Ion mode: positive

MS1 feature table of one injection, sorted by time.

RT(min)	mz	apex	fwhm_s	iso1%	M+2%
3.52	273.953	8.9e3	27	-	-
3.52	280.094	5.8e3	2	-	-
3.52	100.110	4.7e3	3	-	-
3.52	239.966	8.6e3	87	-	-
3.52	257.975	4.5e3	6	-	-
3.52	282.903	3.9e3	10	-	-
3.53	126.991	5.0e3	33	-	-
3.53	199.187	4.8e3	158	-	-
3.54	171.148	7.7e3	2	-	-
3.54	707.628	5.1e3	2	-	-
3.54	707.375	3.1e3	2	135	-
3.55	712.382	1.2e4	2	65	-
3.55	843.216	4.2e3	2	-	-
3.55	843.422	3.7e3	2	-	-
3.55	236.168	3.5e3	3	-	-
3.55	703.573	3.2e3	6	-	-
3.56	535.287	1.0e4	4	60	-
3.56	920.154	8.8e3	2	-	-
3.56	919.901	7.8e3	2	78	-
3.56	920.647	4.6e3	2	117	-
3.56	843.016	4.3e3	2	-	-
3.56	842.816	3.9e3	2	37	-
3.56	929.634	3.8e3	2	-	-
3.56	568.258	3.7e3	4	71	-
3.56	689.880	3.7e3	2	43	-
3.56	910.667	3.7e3	2	-	-
3.56	382.492	3.6e3	4	57	-
3.56	554.261	1.3e4	4	63	-
3.56	369.842	1.1e4	3	55	-
3.56	648.765	7.0e3	2	-	-
3.56	546.277	6.9e3	4	71	-
3.56	613.996	4.4e3	3	109	-
3.56	635.977	3.1e3	3	105	-
3.57	879.458	3.5e3	2	-	-
3.57	626.643	3.4e3	3	112	-
3.57	921.487	3.2e3	2	-	-
3.60	278.027	3.1e3	5	-	-
3.60	476.907	1.5e4	2	57	-
3.60	706.871	1.1e4	2	83	-
3.60	714.856	1.1e4	2	77	-
3.60	904.380	9.9e3	2	58	-
3.60	613.346	7.7e3	2	61	-
3.60	236.168	6.9e3	2	-	-
3.60	720.315	4.8e3	3	-	-
3.60	725.842	3.2e3	2	-	-
3.61	894.394	1.8e4	2	80	-
3.61	723.714	1.1e4	2	-	-
3.61	723.510	9.4e3	2	-	-
3.61	900.386	9.1e3	2	-	-
3.61	900.141	7.1e3	3	103	-
3.61	903.889	6.9e3	2	83	-
3.61	723.313	5.8e3	1	47	-
3.61	866.653	5.0e3	2	-	-
3.61	724.110	4.9e3	2	-	-
3.61	866.399	4.7e3	2	80	-
3.61	720.716	3.6e3	2	-	-
3.61	782.560	3.6e3	7	-	-
3.61	900.897	3.6e3	3	-	-
3.61	998.292	3.4e3	2	-	-
3.61	894.405	1.6e4	3	-	-
3.61	904.132	1.1e4	3	89	-
3.61	885.413	1.0e4	2	-	-
3.61	885.161	9.4e3	2	88	-
3.61	890.905	9.3e3	2	-	-
3.61	890.657	9.0e3	2	89	-
3.61	723.912	8.6e3	2	-	-
3.61	884.912	4.9e3	2	-	-
3.61	720.520	4.9e3	2	-	-
3.61	885.916	4.7e3	2	-	-
3.61	891.401	4.5e3	2	-	-
3.61	913.870	3.9e3	2	-	-
3.61	899.891	3.7e3	3	-	-
3.61	909.878	3.3e3	2	56	-
3.61	913.620	3.2e3	3	88	-
3.61	720.917	3.1e3	2	-	-
3.62	808.712	3.3e3	2	-	-
3.62	149.059	1.5e4	3	11	-
3.62	199.131	5.9e3	1	-	-
3.62	295.049	4.7e3	2	-	-
3.62	217.104	3.9e3	3	-	-
3.63	861.425	1.3e4	3	148	-
3.63	656.059	8.4e3	2	-	-
3.63	336.138	3.4e3	2	-	-
3.63	525.051	6.7e3	2	-	-
3.63	655.812	6.4e3	3	104	-
3.63	524.855	5.5e3	2	-	-
3.63	525.453	3.4e3	2	-	-
3.63	501.223	3.2e3	3	64	-
3.64	312.150	4.9e3	2	-	-
3.64	867.414	3.1e3	3	-	-
3.64	736.149	6.0e3	2	129	-
3.65	736.398	9.1e3	2	57	-
3.65	796.934	4.7e3	2	-	-
3.65	331.204	1.1e4	2	17	-
3.65	797.094	4.3e3	2	-	-
3.65	703.578	3.2e3	3	-	-
3.66	177.952	5.0e3	17	-	-
3.67	799.269	3.6e3	3	-	-
3.67	528.268	3.4e3	3	-	-
3.68	532.266	1.7e4	3	78	-
